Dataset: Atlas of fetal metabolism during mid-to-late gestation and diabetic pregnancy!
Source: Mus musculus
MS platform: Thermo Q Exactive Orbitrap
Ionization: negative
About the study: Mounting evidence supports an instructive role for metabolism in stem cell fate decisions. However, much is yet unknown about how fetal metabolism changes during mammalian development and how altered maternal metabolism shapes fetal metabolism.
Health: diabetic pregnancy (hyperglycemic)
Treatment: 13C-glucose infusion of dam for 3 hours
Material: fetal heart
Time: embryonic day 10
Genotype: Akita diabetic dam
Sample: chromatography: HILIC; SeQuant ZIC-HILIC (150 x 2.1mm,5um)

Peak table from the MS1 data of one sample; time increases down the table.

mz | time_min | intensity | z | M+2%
551.322 | 18.17 | 2.6e5 | - | -
103.411 | 18.17 | 2.5e5 | - | -
789.736 | 18.17 | 2.3e5 | - | -
334.812 | 18.17 | 2.1e5 | - | -
205.006 | 18.17 | 2.1e5 | - | -
184.941 | 18.17 | 2.0e5 | - | -
334.734 | 18.17 | 1.9e5 | - | -
238.934 | 18.17 | 1.6e5 | - | -
376.942 | 18.17 | 1.6e5 | - | -
853.749 | 18.17 | 1.5e5 | - | -
166.898 | 18.17 | 1.4e5 | - | -
166.926 | 18.17 | 1.3e5 | - | -
309.950 | 18.17 | 1.1e5 | - | -
873.376 | 18.22 | 5.1e5 | - | -
334.832 | 18.22 | 4.7e5 | - | -
189.007 | 18.22 | 4.5e5 | - | -
101.011 | 18.22 | 4.2e5 | - | -
296.918 | 18.22 | 4.2e5 | - | -
164.977 | 18.22 | 4.2e5 | - | -
315.401 | 18.22 | 4.1e5 | 2 | -
162.937 | 18.22 | 4.1e5 | - | -
362.890 | 18.22 | 4.0e5 | - | -
769.769 | 18.22 | 4.0e5 | - | -
228.916 | 18.22 | 3.8e5 | - | -
727.777 | 18.22 | 3.5e5 | - | -
295.038 | 18.22 | 3.4e5 | - | -
878.206 | 18.22 | 3.2e5 | 2 | -
294.880 | 18.22 | 3.1e5 | - | -
166.934 | 18.22 | 3.1e5 | - | -
895.364 | 18.22 | 3.1e5 | - | -
162.983 | 18.22 | 3.0e5 | - | -
811.759 | 18.22 | 2.7e5 | - | -
402.883 | 18.22 | 2.6e5 | - | -
367.806 | 18.22 | 2.5e5 | - | -
400.757 | 18.22 | 2.5e5 | - | -
710.269 | 18.22 | 2.5e5 | - | -
166.963 | 18.22 | 2.4e5 | - | -
73.726 | 18.22 | 2.4e5 | - | -
800.767 | 18.22 | 2.4e5 | - | -
604.305 | 18.22 | 2.4e5 | - | -
